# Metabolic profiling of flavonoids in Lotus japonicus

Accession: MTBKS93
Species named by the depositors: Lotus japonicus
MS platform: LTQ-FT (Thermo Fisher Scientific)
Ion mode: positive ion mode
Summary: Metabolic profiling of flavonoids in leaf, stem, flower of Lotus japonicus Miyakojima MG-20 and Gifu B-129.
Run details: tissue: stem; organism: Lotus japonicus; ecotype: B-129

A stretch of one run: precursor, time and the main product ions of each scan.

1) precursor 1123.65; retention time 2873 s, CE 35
1107.72: 44
1106.66: 153
1105.69: 237
1095.55: 35
1067.71: 193
1066.68: 647
1065.61: 999
1038.63: 28
1037.65: 41
995.65: 41
994.54: 73
863.45: 25

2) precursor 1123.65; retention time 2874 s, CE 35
1107.79: 50
1106.71: 147
1105.63: 232
1095.73: 31
1067.62: 211
1066.66: 605
1065.62: 999
1038.55: 30
1037.61: 33
995.63: 49
994.56: 56
863.42: 24

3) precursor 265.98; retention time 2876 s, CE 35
249.02: 999

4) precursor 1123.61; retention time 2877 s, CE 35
1107.64: 37
1106.69: 147
1105.67: 236
1096.65: 23
1095.59: 36
1067.62: 179
1066.65: 642
1065.67: 999
1038.62: 27
1037.64: 35
995.63: 35
994.59: 65
898.52: 21
863.40: 21

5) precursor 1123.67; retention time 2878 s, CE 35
1107.80: 63
1106.72: 169
1105.67: 244
1095.53: 29
1067.63: 210
1066.64: 623
1065.66: 999
1038.67: 31
1037.68: 37
995.53: 50
994.61: 84

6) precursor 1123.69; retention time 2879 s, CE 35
1107.64: 44
1106.62: 155
1105.67: 228
1095.66: 36
1067.58: 194
1066.65: 500
1065.66: 999
1037.58: 37
995.50: 39
994.50: 67
863.46: 26

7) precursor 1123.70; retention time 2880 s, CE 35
1107.69: 58
1106.67: 147
1105.65: 227
1095.61: 39
1067.71: 196
1066.66: 549
1065.59: 999
1038.54: 27
1037.62: 32
995.53: 50
994.60: 57

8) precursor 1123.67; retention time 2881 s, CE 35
1107.62: 44
1106.60: 148
1105.60: 220
1095.57: 32
1067.76: 177
1066.63: 567
1065.57: 999
1038.63: 30
1037.69: 38
995.57: 41
994.55: 69
863.49: 21

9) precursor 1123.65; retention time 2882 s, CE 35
1107.66: 56
1106.65: 172
1105.65: 246
1096.70: 21
1095.56: 29
1067.71: 214
1066.64: 609
1065.62: 999
1038.67: 27
1037.66: 47
995.56: 48
994.52: 70
863.48: 27

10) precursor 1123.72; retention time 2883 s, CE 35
1107.63: 53
1106.64: 149
1105.66: 228
1096.58: 22
1095.64: 51
1067.63: 191
1066.62: 646
1065.61: 999
1038.59: 20
1037.57: 29
996.66: 22
995.61: 37
994.59: 74
898.52: 20
863.40: 22

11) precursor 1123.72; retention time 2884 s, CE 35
1107.75: 54
1106.69: 169
1105.66: 245
1095.60: 36
1067.72: 207
1066.65: 623
1065.60: 999
1038.62: 29
1037.56: 40
995.54: 56
994.56: 90
898.68: 24
863.45: 25

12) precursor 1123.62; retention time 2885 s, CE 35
1107.69: 50
1106.63: 161
1105.65: 250
1096.54: 22
1095.60: 31
1067.64: 184
1066.64: 581
1065.63: 999
1038.64: 25
1037.59: 38
995.58: 35
994.61: 79
863.41: 32
